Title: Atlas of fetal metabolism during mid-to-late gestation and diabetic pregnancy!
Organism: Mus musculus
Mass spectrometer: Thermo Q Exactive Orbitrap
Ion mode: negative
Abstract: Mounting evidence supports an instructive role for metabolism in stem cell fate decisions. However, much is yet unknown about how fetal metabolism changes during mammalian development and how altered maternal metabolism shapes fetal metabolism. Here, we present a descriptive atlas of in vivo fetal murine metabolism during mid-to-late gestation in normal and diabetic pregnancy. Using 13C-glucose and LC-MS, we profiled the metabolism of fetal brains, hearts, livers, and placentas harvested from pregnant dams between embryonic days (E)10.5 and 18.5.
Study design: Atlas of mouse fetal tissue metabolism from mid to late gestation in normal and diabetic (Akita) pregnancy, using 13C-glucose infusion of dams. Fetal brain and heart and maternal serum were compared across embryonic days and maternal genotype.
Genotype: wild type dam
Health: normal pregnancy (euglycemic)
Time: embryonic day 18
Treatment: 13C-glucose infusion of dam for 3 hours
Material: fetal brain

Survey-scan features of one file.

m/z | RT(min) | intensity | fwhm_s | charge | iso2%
402.8697 | 18.13 | 2.8e4 | 34 | - | -
384.8737 | 18.13 | 2.6e4 | 24 | - | -
346.8859 | 18.13 | 2.6e4 | 24 | - | -
472.8469 | 18.13 | 2.4e4 | 21 | - | -
555.8067 | 18.13 | 2.0e4 | 14 | - | -
651.7768 | 18.13 | 1.9e4 | 28 | - | -
184.9863 | 18.13 | 1.8e4 | 158 | - | -
670.7512 | 18.13 | 1.4e4 | 20 | - | -
406.8673 | 18.13 | 1.1e4 | 27 | - | -
515.8279 | 18.19 | 5.4e4 | 28 | - | -
399.8680 | 18.19 | 4.2e4 | 28 | - | -
591.7991 | 18.19 | 3.2e4 | 24 | - | -
182.8957 | 18.19 | 3.2e4 | 48 | - | -
576.7979 | 18.19 | 2.5e4 | 28 | - | -
621.7909 | 18.19 | 2.4e4 | 14 | - | -
810.7238 | 18.19 | 2.3e4 | 24 | - | -
578.8097 | 18.19 | 2.0e4 | 21 | - | -
484.8477 | 18.24 | 1.3e5 | 31 | - | -
401.3673 | 18.24 | 9.4e4 | 28 | - | -
844.7175 | 18.24 | 7.9e4 | 21 | - | -
601.8002 | 18.24 | 7.8e4 | 24 | - | -
182.9543 | 18.24 | 6.9e4 | 100 | - | -
452.8498 | 18.24 | 5.6e4 | 28 | - | -
767.4093 | 18.24 | 4.8e4 | 17 | - | -
652.7858 | 18.24 | 4.5e4 | 31 | - | -
100.9777 | 18.24 | 4.5e4 | 31 | - | -
100.9756 | 18.24 | 4.4e4 | 28 | - | -
485.8355 | 18.24 | 4.3e4 | 24 | - | -
558.8131 | 18.24 | 4.1e4 | 28 | - | -
580.3091 | 18.24 | 3.4e4 | 21 | 2 | -
182.9456 | 18.24 | 3.0e4 | 35 | - | -
644.7807 | 18.24 | 2.9e4 | 21 | - | -
772.2405 | 18.24 | 2.6e4 | 14 | 2 | -
184.9510 | 18.24 | 2.4e4 | 72 | - | -
655.2836 | 18.24 | 2.3e4 | 17 | - | -
735.7478 | 18.24 | 2.2e4 | 14 | - | -
184.9527 | 18.24 | 2.2e4 | 55 | - | -
432.8552 | 18.24 | 2.1e4 | 34 | - | -
717.7593 | 18.24 | 2.0e4 | 14 | - | -
396.8588 | 18.24 | 1.8e4 | 24 | - | -
549.3151 | 18.24 | 1.5e4 | 14 | - | -
629.7806 | 18.24 | 1.4e4 | 21 | - | -
546.8214 | 18.30 | 2.0e5 | 31 | - | -
738.7520 | 18.30 | 1.6e5 | 21 | 1 | -
654.7831 | 18.30 | 1.5e5 | 24 | - | -
771.7383 | 18.30 | 1.4e5 | 21 | 1 | -
791.7346 | 18.30 | 1.2e5 | 21 | - | -
908.7014 | 18.30 | 9.8e4 | 21 | - | -
314.8981 | 18.30 | 8.3e4 | 31 | - | -
802.7345 | 18.30 | 8.3e4 | 21 | - | -
453.8473 | 18.30 | 8.2e4 | 28 | - | -
526.8246 | 18.30 | 8.1e4 | 24 | - | -
707.7644 | 18.30 | 7.8e4 | 24 | - | -
378.8837 | 18.30 | 7.8e4 | 38 | - | -
760.7458 | 18.30 | 7.2e4 | 24 | - | -
683.4350 | 18.30 | 6.9e4 | 21 | - | -
754.0778 | 18.30 | 6.6e4 | 14 | - | -
696.7718 | 18.30 | 6.5e4 | 21 | - | -
877.7029 | 18.30 | 6.3e4 | 21 | - | -
666.2767 | 18.30 | 6.3e4 | 17 | 2 | -
866.7108 | 18.30 | 6.0e4 | 21 | - | -
897.6994 | 18.30 | 6.0e4 | 21 | - | -
538.8172 | 18.30 | 5.6e4 | 28 | - | -
983.6664 | 18.30 | 5.3e4 | 17 | - | -
789.3988 | 18.30 | 5.2e4 | 14 | - | -
160.9629 | 18.30 | 5.1e4 | 35 | - | -
813.7280 | 18.30 | 5.0e4 | 21 | - | -
343.8943 | 18.30 | 4.8e4 | 31 | - | -
122.9802 | 18.30 | 4.6e4 | 21 | - | -
860.0412 | 18.30 | 4.6e4 | 14 | - | -
613.2944 | 18.30 | 4.5e4 | 21 | - | -
732.0880 | 18.30 | 4.5e4 | 17 | - | -
749.7562 | 18.30 | 4.3e4 | 21 | - | -
643.7927 | 18.30 | 4.2e4 | 21 | - | -
855.7193 | 18.30 | 4.0e4 | 17 | - | -
590.8117 | 18.30 | 3.9e4 | 21 | - | -
950.6814 | 18.30 | 3.5e4 | 14 | - | -
719.2577 | 18.30 | 3.4e4 | 21 | 2 | -
664.7773 | 18.30 | 3.2e4 | 17 | - | -
711.4268 | 18.30 | 3.1e4 | 14 | - | -
739.2549 | 18.30 | 3.0e4 | 21 | 2 | -
295.4036 | 18.30 | 2.8e4 | 24 | - | -
895.3624 | 18.30 | 2.8e4 | 14 | - | -
611.7954 | 18.30 | 2.6e4 | 17 | - | -
641.7737 | 18.30 | 2.4e4 | 28 | - | -
182.9791 | 18.30 | 2.1e4 | 24 | - | -
91.6373 | 18.30 | 2.1e4 | 17 | - | -
122.9747 | 18.30 | 2.0e4 | 14 | - | -
972.6726 | 18.30 | 1.9e4 | 14 | - | -
103.0132 | 18.30 | 1.7e4 | 559 | - | -
155.1060 | 18.30 | 1.5e4 | 107 | - | -
145.9816 | 18.36 | 1.8e5 | 24 | - | -
632.7881 | 18.36 | 1.7e5 | 21 | 1 | -
277.9231 | 18.36 | 1.3e5 | 38 | - | -
134.9837 | 18.36 | 1.2e5 | 42 | - | -
368.3815 | 18.36 | 8.1e4 | 28 | 2 | -
348.3854 | 18.36 | 8.1e4 | 28 | 2 | -
101.0105 | 18.36 | 7.6e4 | 17 | - | -
123.9998 | 18.36 | 5.6e4 | 31 | - | -
100.9565 | 18.36 | 5.0e4 | 31 | - | -
